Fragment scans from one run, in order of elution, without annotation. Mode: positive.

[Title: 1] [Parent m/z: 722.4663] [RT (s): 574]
mz,Intensity
147.1078,0.028
251.0376,0.044
307.0967,0.030
327.0665,0.208
328.0659,0.035
383.1254,0.087
384.1323,0.026
439.1894,0.226
440.1874,0.071
495.2484,0.407
496.2514,0.101
551.3073,0.088
552.3093,0.033
607.3690,0.168
608.3707,0.078
663.4317,0.627
664.4329,0.270
665.4417,0.029
685.4113,1.000
686.4144,0.239
687.4417,0.025

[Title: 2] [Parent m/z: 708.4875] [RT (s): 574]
mz,Intensity
161.1198,0.034
233.0289,0.026
251.0368,0.103
252.0323,0.070
307.1066,0.076
327.0651,0.308
383.1297,0.199
384.1361,0.057
439.1899,0.522
440.1782,0.040
495.2449,0.593
495.3121,0.044
496.2520,0.249
497.2618,0.091
551.1497,0.034
551.3107,0.194
552.3036,0.073
579.5192,0.037
587.4810,0.034
607.3693,0.400
608.3775,0.194
618.8109,0.030
663.3245,0.064
663.4311,1.000
664.3107,0.031
664.4326,0.549
665.4421,0.085
704.7982,0.042

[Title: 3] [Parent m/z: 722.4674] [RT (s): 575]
mz,Intensity
119.0732,0.058
215.0177,0.028
251.0385,0.201
307.0964,0.031
327.0665,0.122
383.1271,0.176
384.1302,0.074
384.9813,0.029
439.1890,0.336
440.2007,0.048
441.2114,0.025
495.2513,0.430
496.2557,0.164
497.2546,0.039
551.3062,0.144
607.3740,0.184
608.3621,0.069
657.6376,0.025
663.4297,0.524
664.3692,0.039
664.4348,0.281
665.4233,0.068
666.4410,0.036
685.3006,0.049
685.4114,1.000
686.4135,0.244
704.4664,0.034
720.4699,0.049

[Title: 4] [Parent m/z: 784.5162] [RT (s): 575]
mz,Intensity
81.0188,0.041
93.0583,0.047
105.0390,0.049
105.0587,0.325
120.0709,0.055
122.0426,0.037
122.0870,1.000
123.0897,0.172
124.0768,0.086
194.9842,0.073
327.0615,0.114
328.0606,0.055
383.1239,0.119
435.2355,0.037
438.1755,0.037
439.1799,0.068
469.2340,0.049
495.2450,0.242
496.2426,0.068
551.3156,0.098
607.3729,0.073
616.0433,0.046
621.0429,0.041
663.4280,0.418
664.4245,0.192
665.4405,0.096
748.8784,0.039
784.5122,0.072

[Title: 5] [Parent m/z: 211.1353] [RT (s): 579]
mz,Intensity
86.0866,0.104
115.0807,0.136
168.0546,0.072
211.1346,1.000

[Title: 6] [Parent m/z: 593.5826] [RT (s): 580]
mz,Intensity
107.9569,0.026
131.9820,0.026
190.8917,0.025
232.9814,0.027
247.9696,0.032
264.7948,0.024
309.3156,0.280
310.0609,0.027
310.2997,1.000
311.3047,0.170
327.3266,0.375
328.3264,0.123
328.3632,0.025
338.3276,0.031
339.3477,0.026
363.0162,0.031
492.7432,0.026
511.3004,0.022
548.2151,0.041
551.9766,0.023
575.5731,0.028
578.9046,0.024
591.3529,0.024
593.5779,0.450

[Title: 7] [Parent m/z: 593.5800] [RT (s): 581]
mz,Intensity
95.0737,0.021
191.8936,0.023
308.2959,0.022
309.3177,0.226
310.3028,1.000
311.3036,0.239
327.3263,0.404
328.3304,0.083
356.3547,0.023
454.7480,0.024
593.5806,0.360

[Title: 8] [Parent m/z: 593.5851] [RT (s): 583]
mz,Intensity
95.0724,0.036
105.0630,0.027
144.0711,0.026
282.2682,0.023
309.3199,0.217
310.3022,1.000
311.3104,0.167
312.3066,0.035
324.3022,0.020
327.3261,0.325
328.3278,0.048
575.5848,0.030
590.3923,0.034
593.5849,0.385

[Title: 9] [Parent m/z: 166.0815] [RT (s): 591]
mz,Intensity
96.9115,0.086
102.0390,0.082
120.0716,1.000
121.0741,0.105
121.8978,0.043
124.0799,0.448
125.0685,0.109
126.0959,0.054
131.0356,0.125
137.1004,0.097
148.0829,0.074
149.0493,0.070
149.0988,0.078
166.0843,0.603

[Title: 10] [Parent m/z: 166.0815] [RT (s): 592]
mz,Intensity
107.0413,0.045
120.0720,1.000
121.0750,0.132
124.0811,0.099
125.0799,0.042
127.0442,0.085
131.0449,0.144
139.1169,0.149
148.0793,0.068
150.0931,0.068

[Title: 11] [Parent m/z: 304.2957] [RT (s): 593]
mz,Intensity
90.9687,0.065
91.0400,0.059
92.0460,0.103
107.9579,0.065
164.9198,0.062
187.1041,0.076
195.1038,0.090
224.1016,0.062
302.2941,0.193
304.2918,1.000

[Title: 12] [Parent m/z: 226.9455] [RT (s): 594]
mz,Intensity
90.9676,1.000
108.9777,0.066
110.0641,0.112
114.9436,0.068
140.9002,0.044
140.9896,0.044
142.9791,0.047
148.9618,0.082
158.9533,0.200
158.9973,0.041
161.9612,0.060
163.9585,0.052
179.9773,0.118
184.1593,0.066
184.2030,0.041
184.9779,0.101
185.0735,0.038
201.1282,0.077
210.1278,0.066

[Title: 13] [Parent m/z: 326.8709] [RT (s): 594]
mz,Intensity
81.0562,0.084
90.9670,1.000
158.9655,0.087
162.9934,0.087
188.0198,0.136
191.8899,0.049
208.9082,0.077
228.8910,0.091
280.9014,0.080
281.0060,0.070
285.8101,0.049
286.9940,0.087
325.3223,0.049

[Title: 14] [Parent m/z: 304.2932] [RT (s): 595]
mz,Intensity
80.9399,0.240
91.0430,0.314
106.0785,0.053
107.9631,0.077
175.0363,0.047
184.8795,0.071
187.1057,0.071
212.2276,0.198
213.2354,0.112
214.0668,0.035
271.0576,0.050
302.2989,0.290
304.2943,1.000

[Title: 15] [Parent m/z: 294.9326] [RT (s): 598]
mz,Intensity
83.0765,0.074
90.9683,1.000
108.9770,0.065
126.1268,0.135
142.0506,0.135
142.0990,0.114
158.9593,0.493
205.0008,0.087
213.1082,0.083
226.9441,0.210
227.9491,0.070
233.1239,0.052
238.0275,0.148
255.2016,0.083
255.2805,0.083
276.1517,0.083
293.0828,0.074
293.1110,0.131
293.2487,0.070

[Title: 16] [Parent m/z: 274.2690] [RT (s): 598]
mz,Intensity
96.0737,0.062
106.0745,0.073
148.0809,0.065
150.0961,0.113
215.0214,0.079
217.1159,0.056
219.1142,0.065
227.0760,0.048
230.1111,0.045
232.1361,0.070
256.2611,0.079
257.2632,0.051
274.2682,1.000

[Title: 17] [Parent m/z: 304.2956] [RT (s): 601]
mz,Intensity
88.0682,0.018
90.9695,0.020
91.0452,0.234
92.0504,0.019
212.2341,0.226
213.1699,0.019
256.8681,0.019
302.2972,0.031
304.2961,1.000

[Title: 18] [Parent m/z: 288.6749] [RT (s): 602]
mz,Intensity
86.0881,0.254
93.0439,0.033
108.0446,0.047
110.0634,0.591
111.0606,0.106
116.0643,1.000
118.0671,0.047
147.9461,0.038
149.0662,0.036
151.1169,0.041
161.1053,0.041
165.1094,0.172
166.1128,0.056
178.1091,0.054
178.1301,0.226
181.1036,0.038
190.1272,0.039
195.9759,0.039
202.8882,0.033
206.1254,0.034
218.8559,0.051
223.1544,0.303
224.1411,0.038
226.1404,0.038
234.1234,0.077
251.1445,0.525
252.1478,0.142
260.9203,0.039

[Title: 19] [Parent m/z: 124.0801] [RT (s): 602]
mz,Intensity
82.0588,0.094
84.9492,0.120
99.9390,0.067
101.9429,0.037
102.9438,0.147
115.9392,0.114
115.9564,0.749
116.9662,0.475
124.0795,1.000

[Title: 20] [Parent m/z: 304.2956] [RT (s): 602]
mz,Intensity
90.9647,0.081
91.0474,0.371
121.9531,0.085
140.9463,0.089
148.9450,0.085
168.8699,0.077
169.9495,0.135
173.9331,0.077
178.8484,0.066
178.8696,0.073
195.8868,0.046
202.8747,0.058
212.2313,0.070
222.8484,0.050
224.8596,0.050
226.8786,0.093
238.8760,0.108
239.1045,0.112
248.8986,0.096
252.0304,0.135
256.8780,0.127
258.8771,0.124
259.9998,0.081
260.8759,0.104
282.8869,0.058
282.9244,0.112
302.3024,0.301
304.2961,1.000

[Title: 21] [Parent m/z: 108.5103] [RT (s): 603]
mz,Intensity
77.9902,0.077
85.9972,0.100
86.9962,0.941
87.9978,0.038
95.0041,0.059
96.0017,1.000
97.0017,0.118
98.0040,0.050
99.9406,0.030
105.0067,0.050
106.0064,0.095

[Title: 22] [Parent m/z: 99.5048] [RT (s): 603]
mz,Intensity
74.9275,0.039
78.9901,0.071
86.9968,0.193
87.9968,0.526
88.9944,0.109
92.9420,0.025
96.0005,0.212
97.0018,1.000
97.0857,0.029
98.0002,0.201

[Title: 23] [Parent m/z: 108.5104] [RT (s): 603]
mz,Intensity
77.9902,0.083
85.9984,0.073
86.9960,1.000
87.9978,0.033
95.0037,0.064
96.0017,0.935
97.0020,0.084
98.0055,0.042
105.0077,0.057
106.0058,0.023

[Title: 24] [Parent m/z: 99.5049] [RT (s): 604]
mz,Intensity
74.9277,0.046
75.9167,0.023
77.9907,0.068
78.9897,0.036
79.9888,0.028
86.9958,0.520
87.9966,0.312
88.9915,0.029
90.9405,0.075
96.0009,0.418
97.0016,1.000
98.0007,0.147

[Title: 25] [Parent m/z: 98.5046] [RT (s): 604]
mz,Intensity
77.9902,0.071
85.9979,0.034
86.9960,1.000
87.9967,0.104
90.9388,0.033
95.0037,0.048
96.0017,1.000
97.0018,0.472

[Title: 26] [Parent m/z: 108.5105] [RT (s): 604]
mz,Intensity
77.9909,0.063
85.9984,0.121
86.9962,1.000
95.0046,0.070
96.0015,0.837
97.0014,0.035
98.0061,0.032
99.9403,0.032
105.0075,0.079
106.0081,0.031

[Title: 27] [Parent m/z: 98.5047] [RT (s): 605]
mz,Intensity
77.9908,0.063
85.9983,0.085
86.9962,1.000
87.9967,0.112
90.9389,0.072
95.0042,0.045
96.0022,0.941
97.0025,0.170

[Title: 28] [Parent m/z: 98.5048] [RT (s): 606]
mz,Intensity
77.9905,0.043
85.9986,0.035
86.9963,0.976
87.9961,0.023
90.9403,0.058
95.0053,0.055
96.0019,1.000
97.0017,0.117

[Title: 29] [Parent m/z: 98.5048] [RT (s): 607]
mz,Intensity
77.9898,0.026
85.9983,0.050
86.9963,1.000
87.9969,0.026
90.9391,0.034
95.0036,0.034
96.0018,0.809
97.0017,0.088

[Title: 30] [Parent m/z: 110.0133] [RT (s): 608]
mz,Intensity
77.9899,0.065
85.9980,0.043
86.9963,1.000
87.9970,0.024
90.9400,0.024
95.0036,0.037
96.0017,0.921
97.0024,0.064
99.0060,0.080
99.9406,0.030
105.0074,0.091
106.0091,0.025
110.0136,0.027

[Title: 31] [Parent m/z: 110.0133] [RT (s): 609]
mz,Intensity
77.9913,0.060
85.9983,0.048
86.9965,1.000
95.0043,0.031
96.0019,0.699
97.0027,0.068
99.0061,0.074
105.0077,0.084
106.0090,0.027

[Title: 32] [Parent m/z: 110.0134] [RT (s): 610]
mz,Intensity
77.9897,0.058
85.9996,0.039
86.9965,1.000
95.0044,0.042
96.0022,0.807
97.0028,0.036
99.0062,0.053
99.9397,0.034
105.0077,0.086

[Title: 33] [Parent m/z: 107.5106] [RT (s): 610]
mz,Intensity
85.0006,0.085
85.9994,1.000
86.9970,0.520
88.9187,0.072
95.0032,0.435
96.0027,0.133
96.9897,0.088
98.0075,0.141
103.9997,0.093
104.0127,0.075

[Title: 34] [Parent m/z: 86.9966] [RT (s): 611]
mz,Intensity
76.9978,0.257
86.9959,1.000

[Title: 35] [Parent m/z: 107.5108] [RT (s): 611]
mz,Intensity
81.9902,0.060
85.9979,1.000
86.9965,0.318
88.9218,0.050
88.9470,0.050
92.0921,0.085
92.9982,0.055
93.0148,0.156
95.0036,0.469
95.0240,0.076
96.0027,0.110
97.0022,0.135
97.9464,0.133
104.0115,0.076
105.9306,0.043

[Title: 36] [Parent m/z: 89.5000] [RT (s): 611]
mz,Intensity
77.9907,0.111
85.9984,0.075
86.9964,1.000
87.9986,0.031

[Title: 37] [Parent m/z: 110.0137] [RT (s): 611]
mz,Intensity
77.9906,0.056
85.9983,0.054
86.9966,1.000
87.9973,0.026
95.0038,0.048
96.0023,0.745
97.0033,0.039
98.0089,0.025
99.0062,0.095
99.9409,0.020
105.0080,0.105
110.0152,0.021

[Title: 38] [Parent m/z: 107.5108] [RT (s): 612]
mz,Intensity
85.9991,1.000
86.9968,0.174
89.9306,0.197
90.9053,0.108
95.0053,0.578
95.0271,0.061
96.0040,0.099
99.1080,0.056

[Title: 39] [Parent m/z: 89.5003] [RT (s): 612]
mz,Intensity
77.9903,0.081
85.9994,0.084
86.9967,1.000

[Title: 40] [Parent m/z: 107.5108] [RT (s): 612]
mz,Intensity
76.9924,0.098
77.9959,0.057
79.0477,0.034
84.0075,0.048
84.9967,0.045
85.9987,1.000
86.9967,0.308
88.9248,0.031
88.9460,0.022
90.9382,0.072
93.0145,0.217
94.0009,0.082
95.0048,0.887
96.0008,0.209
97.0064,0.058
97.9460,0.091
99.0085,0.055
104.0104,0.123

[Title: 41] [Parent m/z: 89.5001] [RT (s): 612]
mz,Intensity
77.9910,0.054
79.0084,0.028
85.9994,0.069
86.9656,0.023
86.9965,1.000

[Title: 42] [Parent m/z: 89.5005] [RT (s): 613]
mz,Intensity
77.9925,0.093
86.0002,0.076
86.9965,1.000

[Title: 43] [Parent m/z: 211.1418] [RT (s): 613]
mz,Intensity
84.0676,0.064
84.9506,0.087
86.0907,0.061
87.0944,0.059
102.9607,0.033
112.1058,0.050
125.9822,0.047
134.0071,0.042
138.1229,0.054
139.1320,0.054
143.9898,0.118
147.9393,0.099
150.9346,0.066
150.9941,0.038
153.0652,0.038
154.0706,0.076
155.1418,0.026
170.0021,0.047
174.9595,0.068
183.1443,0.238
185.1783,0.045
186.9276,0.047
189.0826,0.050
211.1411,1.000

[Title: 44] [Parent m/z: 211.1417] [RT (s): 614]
mz,Intensity
84.9520,0.126
86.0749,0.048
86.0894,0.282
90.8965,0.057
113.9545,0.048
114.0887,0.064
136.9505,0.041
138.1233,0.088
148.1051,0.031
148.9748,0.067
149.9361,0.050
152.9716,0.053
154.0602,0.072
164.9546,0.079
167.1164,0.041
168.9445,0.045
169.9439,0.048
183.1375,0.055
184.9955,0.074
189.9980,0.041
192.8521,0.050
200.9995,0.081
211.1430,1.000

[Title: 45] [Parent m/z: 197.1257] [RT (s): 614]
mz,Intensity
98.0540,0.052
113.9326,0.037
115.9599,0.042
118.9212,0.017
125.9581,0.070
126.0798,0.035
128.9724,0.030
130.0303,0.056
131.9670,0.125
133.9401,0.031
133.9893,0.037
140.9454,0.031
143.9697,0.045
154.0694,0.121
154.9622,0.082
167.9665,0.021
169.1304,0.104
172.9743,0.127
190.9893,0.028
195.1124,0.025
197.1267,1.000

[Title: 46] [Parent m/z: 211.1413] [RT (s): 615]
mz,Intensity
84.9536,0.103
86.0867,0.090
98.0514,0.051
108.9516,0.030
117.9527,0.060
138.1158,0.043
142.9664,0.026
149.9355,0.132
154.0647,0.056
154.9549,0.051
155.0813,0.062
155.1483,0.038
157.0157,0.075
165.1060,0.038
165.9960,0.075
168.9429,0.043
169.1042,0.047
183.1419,0.088
186.9279,0.038
187.8444,0.028
194.9250,0.049
195.1183,0.043
209.1262,0.043
211.1410,1.000

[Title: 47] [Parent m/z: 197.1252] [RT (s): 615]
mz,Intensity
100.0722,0.103
106.9865,0.047
114.9338,0.034
117.9307,0.071
119.9350,0.047
124.1075,0.137
125.1133,0.053
125.9601,0.100
127.9668,0.050
142.9493,0.103
143.9517,0.047
143.9731,0.066
145.9623,0.053
149.9549,0.032
150.9441,0.058
154.9666,0.047
155.0837,0.063
169.1302,0.153
171.9771,0.058
172.9773,0.161
173.9916,0.092
174.9802,0.045
181.9682,0.140
182.1310,0.045
197.1246,1.000

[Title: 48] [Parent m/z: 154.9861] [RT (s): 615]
mz,Intensity
74.9261,0.071
90.9400,0.141
97.0568,0.064
102.9309,0.058
113.9394,0.090
113.9583,0.277
114.9646,0.087
115.0000,0.061
115.9574,0.129
117.9291,0.074
119.9482,0.084
129.9447,0.141
131.9686,1.000
140.9460,0.045
142.9580,0.113
143.9205,0.077
149.9379,0.042
149.9586,0.103
149.9809,0.048
151.9616,0.068
151.9850,0.100

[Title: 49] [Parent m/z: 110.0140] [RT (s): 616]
mz,Intensity
77.9917,0.078
85.9984,0.026
86.9968,1.000
95.0044,0.031
96.0025,0.965
97.0014,0.025
99.0065,0.080
105.0084,0.143

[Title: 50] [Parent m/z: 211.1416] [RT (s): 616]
mz,Intensity
86.0881,0.300
90.8898,0.039
114.0836,0.097
119.9357,0.030
138.1329,0.096
147.9904,0.039
153.0771,0.036
154.0497,0.031
154.0690,0.135
165.1354,0.028
167.9324,0.019
172.9523,0.019
183.1488,0.115
183.9102,0.033
192.9060,0.037
205.9683,0.021
208.8795,0.025
211.1425,1.000

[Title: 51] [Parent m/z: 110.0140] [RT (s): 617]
mz,Intensity
77.9912,0.099
85.9991,0.039
86.9968,1.000
87.9978,0.032
90.9401,0.030
95.0059,0.037
96.0024,0.969
97.0020,0.052
98.0052,0.025
99.0061,0.061
105.0090,0.079
110.0138,0.029

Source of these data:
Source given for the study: Homo sapiens
Mass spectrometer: maXis
Preparation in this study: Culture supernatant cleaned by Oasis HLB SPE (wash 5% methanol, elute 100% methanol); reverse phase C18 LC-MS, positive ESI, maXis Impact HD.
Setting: aerobic
Medium: tryptic soy broth
Strain: Lactobacillus gasseri 224-1
Extract: SPE, 100% methanol elution
Method: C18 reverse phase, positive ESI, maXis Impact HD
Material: culture supernatant
Title: HMP cultures full set
